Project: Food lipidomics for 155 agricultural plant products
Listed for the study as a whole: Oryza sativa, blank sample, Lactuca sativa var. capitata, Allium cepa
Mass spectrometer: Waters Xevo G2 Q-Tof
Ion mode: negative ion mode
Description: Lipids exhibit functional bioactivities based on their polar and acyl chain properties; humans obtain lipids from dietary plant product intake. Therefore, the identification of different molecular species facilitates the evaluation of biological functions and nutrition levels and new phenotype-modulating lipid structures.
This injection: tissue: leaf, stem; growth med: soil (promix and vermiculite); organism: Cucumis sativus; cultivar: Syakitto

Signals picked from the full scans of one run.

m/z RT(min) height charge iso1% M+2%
937.5345 6.81 4.3e2 1 88 -
882.6946 6.81 4.0e2 - - -
300.2037 6.81 2.1e2 - - -
221.8457 6.81 2.9e2 - - -
756.4580 6.81 2.2e2 - - -
870.6324 6.81 2.6e2 - - -
881.6799 6.82 6.7e2 - - -
1419.9348 6.83 5.4e2 - - -
939.5346 6.83 4.3e2 - - -
195.8118 6.84 7.0e2 - - -
136.0493 6.84 3.1e2 - - -
106.0403 6.84 2.6e2 - - -
754.4392 6.84 2.2e2 - - -
122.0369 6.84 2.0e2 - - -
199.8061 6.84 4.9e2 - - -
1035.7785 6.84 3.6e2 - - -
856.6847 6.84 2.8e2 - - -
755.6993 6.84 2.0e2 - - -
1441.9272 6.85 5.1e2 - - -
1420.9277 6.85 3.2e2 1 42 -
882.6929 6.85 2.3e2 - - -
756.4412 6.85 2.1e2 - - -
1447.9731 6.85 5.2e2 - - -
938.5484 6.85 3.4e2 - - -
937.5247 6.85 5.1e2 - - -
869.6979 6.85 4.0e2 - - -
601.5193 6.85 3.9e2 - - -
1033.7995 6.85 3.6e2 - - -
914.7165 6.85 2.4e2 - - -
692.4474 6.86 3.2e2 - - -
732.4400 6.86 3.5e2 - - -
1440.9272 6.86 2.0e2 1 121 -
1446.9633 6.87 7.8e2 - - -
754.7043 6.87 5.1e2 - - -
299.2037 6.87 4.7e2 - - -
1034.8212 6.87 2.6e2 - - -
793.4322 6.87 2.6e2 - - -
784.7131 6.87 2.4e2 - - -
764.6215 6.87 3.9e2 - - -
801.6959 6.87 2.3e2 - - -
101.9347 6.88 3.1e2 - - -
551.5455 6.88 3.5e2 - - -
1138.8307 6.88 2.9e2 - - -
756.4550 6.88 2.4e2 1 58 -
124.0538 6.89 3.0e2 - - -
951.5250 6.89 2.5e2 - - -
868.5998 6.89 2.3e2 - - -
107.0208 6.89 2.2e2 - - -
692.4459 6.90 4.1e2 - - -
695.4728 6.92 5.6e2 - - -
866.6443 6.92 3.3e2 - - -
322.7176 6.92 3.0e2 - - -
123.0574 6.93 4.3e2 - - -
1445.9567 6.96 7.5e2 - - -
754.4341 6.96 2.6e2 - - -
895.6989 6.97 5.7e2 - - -
670.4510 6.97 4.9e2 - - -
840.5778 6.97 2.1e2 - - -
694.4641 6.98 3.6e2 - - -
136.0508 6.98 2.3e2 - - -
199.8028 6.99 4.9e2 - - -
505.5051 6.99 4.1e2 - - -
320.7186 6.99 2.6e2 - - -
1419.9405 6.99 2.4e2 - - -
673.4852 6.99 2.2e2 - - -
951.5163 6.99 2.1e2 - - -
125.0360 6.99 2.1e2 - - -
101.9292 7.00 2.6e2 - - -
1421.9603 7.00 2.3e2 - - -
868.5967 7.01 2.6e2 - - -
894.7085 7.01 7.2e2 - - -
120.0510 7.01 4.4e2 - - -
219.8462 7.01 4.0e2 - - -
1059.8187 7.01 2.0e2 - - -
180.8390 7.02 5.3e2 - - -
939.5401 7.02 3.4e2 - - -
732.4431 7.02 2.4e2 - - -
1444.9483 7.02 2.3e2 - - -
123.0577 7.02 2.3e2 - - -
694.4528 7.02 4.5e2 - - -
884.6990 7.02 4.4e2 - - -
130.0435 7.02 2.1e2 - - -
672.4683 7.03 6.5e2 - - -
159.9752 7.03 2.5e2 - - -
1441.9164 7.03 2.5e2 - - -
1421.9758 7.03 4.0e2 - - -
1419.9475 7.03 3.8e2 - - -
299.2025 7.03 3.6e2 - - -
144.8787 7.03 2.8e2 - - -
840.5762 7.04 3.1e2 - - -
767.4127 7.04 2.6e2 - - -
142.8829 7.04 2.6e2 - - -
968.7112 7.04 2.1e2 - - -
505.5123 7.05 3.5e2 - - -
257.8168 7.05 2.6e2 - - -
1395.9417 7.05 3.6e2 - - -
868.6030 7.05 2.5e2 - - -
694.4671 7.06 5.3e2 - - -
1443.9453 7.06 4.3e2 - - -
144.8825 7.06 4.2e2 - - -
800.5431 7.06 3.2e2 - - -
840.5938 7.06 2.3e2 - - -
695.4699 7.06 5.4e2 - - -
790.5944 7.07 5.6e2 - - -
615.5406 7.07 5.8e2 - - -
868.6204 7.07 3.8e2 - - -
107.0241 7.07 3.2e2 - - -
775.5157 7.07 2.6e2 - - -
793.6289 7.07 4.0e2 - - -
672.4800 7.07 3.8e2 - - -
938.5554 7.07 3.0e2 - - -
869.6083 7.07 2.8e2 - - -
791.6121 7.07 2.4e2 - - -
756.4426 7.08 2.8e2 - - -
219.8420 7.08 2.4e2 - - -
1449.9972 7.08 2.0e2 - - -
134.0330 7.08 2.0e2 - - -
320.7166 7.09 2.6e2 - - -
1421.9776 7.09 4.2e2 - - -
672.4665 7.09 3.9e2 - - -
954.5333 7.09 2.3e2 - - -
299.2037 7.10 5.5e2 - - -
142.8799 7.10 3.6e2 - - -
795.3977 7.10 2.3e2 - - -
793.6161 7.10 6.0e2 - - -
1448.9835 7.10 3.5e2 - - -
1395.9545 7.10 3.3e2 - - -
697.4801 7.10 2.4e2 - - -
840.5811 7.10 2.2e2 - - -
299.1974 7.11 5.7e2 - - -
144.8796 7.11 4.3e2 - - -
1419.9427 7.11 3.1e2 - - -
324.7113 7.11 2.4e2 - - -
1422.9440 7.11 2.2e2 - - -
130.0400 7.12 2.1e2 - - -
142.8852 7.12 2.1e2 - - -
127.0494 7.12 2.0e2 - - -
952.5200 7.12 3.4e2 - - -
121.0291 7.12 2.6e2 - - -
493.4947 7.13 7.4e2 - - -
195.8117 7.13 7.0e2 - - -
696.4751 7.13 3.7e2 - - -
951.5219 7.13 2.6e2 - - -
1447.9792 7.14 5.8e2 - - -
159.9833 7.14 4.4e2 - - -
101.9323 7.14 3.8e2 - - -
732.4509 7.14 2.3e2 - - -
124.0525 7.14 2.1e2 - - -
1443.9360 7.14 3.8e2 - - -
1421.9514 7.14 3.7e2 - - -
219.8454 7.14 3.3e2 - - -
146.9647 7.14 2.2e2 - - -
791.4087 7.14 2.0e2 - - -
199.8046 7.16 6.4e2 - - -
789.4011 7.16 3.3e2 - - -
756.4477 7.16 3.0e2 - - -
106.0432 7.16 2.4e2 - - -
699.5051 7.16 2.1e2 - - -
733.4664 7.16 2.2e2 - - -
681.5519 7.16 7.0e2 - - -
937.5423 7.16 6.6e2 - - -
695.4704 7.16 6.2e2 - - -
692.4420 7.16 5.9e2 - - -
1422.9572 7.16 4.2e2 1 62 -
219.8501 7.16 3.2e2 - - -
322.7114 7.16 2.9e2 - - -
1446.9758 7.16 2.7e2 - - -
840.5912 7.16 2.4e2 - - -
121.0353 7.16 2.1e2 - - -
697.4762 7.17 3.1e2 - - -
142.8803 7.17 2.8e2 - - -
120.0542 7.17 2.2e2 - - -
672.4734 7.18 5.6e2 - - -
1448.9695 7.18 4.6e2 - - -
106.0359 7.18 2.6e2 - - -
754.4436 7.18 2.5e2 - - -
796.6321 7.18 3.5e2 - - -
696.4625 7.18 3.0e2 - - -
320.7159 7.19 3.5e2 - - -
159.9736 7.19 3.1e2 - - -
134.0378 7.19 2.6e2 - - -
1421.9557 7.19 3.9e2 - - -
767.4269 7.19 2.3e2 - - -
1447.9645 7.20 6.9e2 - - -
751.4067 7.20 1.9e2 - - -
430.6330 7.20 1.9e2 - - -
695.4647 7.20 5.8e2 - - -
908.7119 7.21 4.3e2 1 68 -
1443.9569 7.21 2.8e2 - - -
1395.9402 7.21 2.4e2 - - -
110.0337 7.21 2.0e2 - - -
680.5545 7.22 3.4e2 - - -
485.2905 7.22 1.9e2 - - -
946.0308 7.22 6.0e2 - - -
1445.9477 7.23 3.0e2 1 89 -
868.6117 7.23 2.7e2 - - -
320.7201 7.23 4.0e2 - - -
951.5310 7.23 3.0e2 - - -
734.4662 7.24 2.9e2 - - -
800.5482 7.24 3.3e2 - - -
